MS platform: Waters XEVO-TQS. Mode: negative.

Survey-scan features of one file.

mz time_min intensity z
194.555 8.10 1.2e7 -
235.528 8.14 1.3e8 -
235.592 8.14 1.3e8 -
235.656 8.14 1.3e8 -
235.720 8.14 1.3e8 -
235.784 8.14 1.3e8 -
235.848 8.14 1.3e8 -
235.912 8.14 1.3e8 -
235.976 8.14 1.3e8 -
236.040 8.14 1.3e8 -
236.104 8.14 1.3e8 -
236.168 8.14 1.3e8 -
236.232 8.14 1.3e8 -
236.296 8.14 1.3e8 -
236.361 8.14 1.3e8 -
235.464 8.14 1.2e8 -
236.425 8.14 7.9e7 -
235.400 8.14 7.0e7 -
236.489 8.14 5.2e7 -
236.937 8.14 3.7e7 -
237.065 8.14 3.6e7 -
237.001 8.14 3.6e7 -
236.681 8.14 3.5e7 -
236.873 8.14 3.4e7 -
236.809 8.14 3.4e7 -
237.193 8.14 3.3e7 -
236.745 8.14 3.3e7 -
218.051 8.14 3.2e7 -
217.923 8.14 3.1e7 -
237.129 8.14 3.0e7 -
236.553 8.14 2.9e7 -
217.859 8.14 2.9e7 -
236.617 8.14 2.9e7 -
218.115 8.14 2.8e7 -
217.987 8.14 2.8e7 -
217.731 8.14 2.7e7 -
217.795 8.14 2.7e7 -
218.243 8.14 2.5e7 -
237.257 8.14 2.4e7 -
217.667 8.14 2.2e7 -
237.897 8.14 2.2e7 -
115.104 8.14 2.2e7 -
115.040 8.14 2.0e7 -
237.321 8.14 1.9e7 -
238.025 8.14 1.9e7 -
114.848 8.14 1.8e7 -
237.769 8.14 1.8e7 -
238.153 8.14 1.7e7 -
238.281 8.14 1.7e7 -
114.976 8.14 1.7e7 -
238.089 8.14 1.7e7 -
115.232 8.14 1.6e7 -
115.168 8.14 1.6e7 -
218.307 8.14 1.5e7 -
114.912 8.14 1.5e7 -
114.720 8.14 1.5e7 -
114.784 8.14 1.2e7 -
114.592 8.14 1.1e7 -
116.961 8.27 1.3e7 -
117.153 8.27 1.3e7 -
117.089 8.27 1.2e7 -
196.988 8.36 9.1e7 -
197.052 8.36 9.0e7 -
196.860 8.36 9.0e7 -
197.116 8.36 8.9e7 -
196.924 8.36 8.4e7 -
196.668 8.36 8.1e7 -
196.796 8.36 7.9e7 -
196.732 8.36 7.8e7 -
197.180 8.36 7.2e7 -
196.540 8.36 7.2e7 -
196.604 8.36 6.8e7 -
197.244 8.36 5.9e7 -
196.476 8.36 4.6e7 -
197.308 8.36 3.8e7 -
196.412 8.36 3.2e7 -
197.372 8.36 1.8e7 -
196.348 8.36 1.6e7 -
190.842 8.45 9.4e7 -
190.970 8.45 8.9e7 -
191.034 8.45 8.6e7 -
191.098 8.45 8.3e7 -
190.906 8.45 7.9e7 -
190.778 8.45 7.5e7 -
191.162 8.45 7.4e7 -
190.650 8.45 7.2e7 -
190.714 8.45 7.1e7 -
190.586 8.45 6.2e7 -
191.226 8.45 6.1e7 -
190.522 8.45 5.3e7 -
191.290 8.45 5.1e7 -
190.458 8.45 3.8e7 -
191.354 8.45 3.4e7 -
191.418 8.45 2.3e7 -
190.394 8.45 1.8e7 -
248.908 8.54 1.6e7 -
249.100 8.54 1.6e7 -
249.292 8.54 1.2e7 -
148.972 8.58 1.3e7 -
264.913 8.63 1.3e8 -
264.785 8.63 1.3e8 -
264.721 8.63 1.3e8 -
264.657 8.63 1.3e8 -
264.849 8.63 1.3e8 -
265.041 8.63 1.2e8 -
265.105 8.63 1.1e8 -
265.169 8.63 1.1e8 -
265.233 8.63 9.2e7 -
265.297 8.63 6.8e7 -
265.425 8.63 2.3e7 -
230.983 8.80 4.2e7 -
230.855 8.80 3.7e7 -
231.303 8.80 3.1e7 -
230.663 8.80 2.8e7 -
449.853 10.91 1.2e7 -
94.936 11.57 1.2e7 -
94.808 12.40 1.3e7 -
95.000 12.53 1.2e7 -
